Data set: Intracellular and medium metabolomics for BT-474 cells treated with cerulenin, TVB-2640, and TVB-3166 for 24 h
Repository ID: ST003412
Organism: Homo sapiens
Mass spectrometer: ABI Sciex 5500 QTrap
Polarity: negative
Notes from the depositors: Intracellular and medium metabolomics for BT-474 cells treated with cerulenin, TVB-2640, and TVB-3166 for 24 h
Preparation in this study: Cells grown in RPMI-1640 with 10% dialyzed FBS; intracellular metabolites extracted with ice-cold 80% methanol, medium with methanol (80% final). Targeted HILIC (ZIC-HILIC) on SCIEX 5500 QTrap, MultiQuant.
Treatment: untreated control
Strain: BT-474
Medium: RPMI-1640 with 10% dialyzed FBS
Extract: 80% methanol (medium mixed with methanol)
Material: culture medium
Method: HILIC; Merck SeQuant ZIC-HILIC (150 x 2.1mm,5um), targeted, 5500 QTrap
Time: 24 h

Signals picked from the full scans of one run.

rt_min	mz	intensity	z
1.36	255.230	2.0e5	-
1.37	253.217	2.8e4	-
1.38	93.035	3.5e3	-
1.39	269.249	1.3e4	-
1.40	227.202	1.1e4	-
1.40	93.035	3.5e3	-
1.40	195.045	3.2e2	-
1.56	78.960	4.6e2	-
1.59	78.960	3.7e2	-
1.59	78.960	1.2e2	-
1.75	93.035	2.4e6	-
1.75	195.045	1.4e6	-
1.89	78.960	2.5e2	-
2.09	78.960	2.1e2	-
2.17	78.960	2.5e2	-
2.33	78.960	2.5e2	-
2.49	195.045	6.1e4	-
2.62	87.009	2.6e2	-
2.69	88.052	1.4e5	-
2.71	73.030	1.3e5	-
3.18	78.960	1.2e2	-
3.23	71.014	2.7e5	-
3.25	87.009	1.8e5	-
3.29	147.045	4.5e3	-
3.48	78.960	2.1e2	-
3.83	147.045	7.0e5	-
3.87	44.998	1.3e6	-
3.88	78.960	1.8e2	-
4.05	78.960	5.9e2	-
4.05	78.960	4.9e2	-
4.16	87.009	7.0e2	-
4.22	78.960	1.6e2	-
4.24	78.960	1.6e2	-
4.29	78.960	3.5e2	-
4.34	78.960	4.9e2	-
4.47	78.960	2.4e2	-
4.61	78.960	5.9e2	-
4.65	408.011	2.6e2	-
4.79	78.960	5.6e2	-
4.81	78.960	2.9e2	-
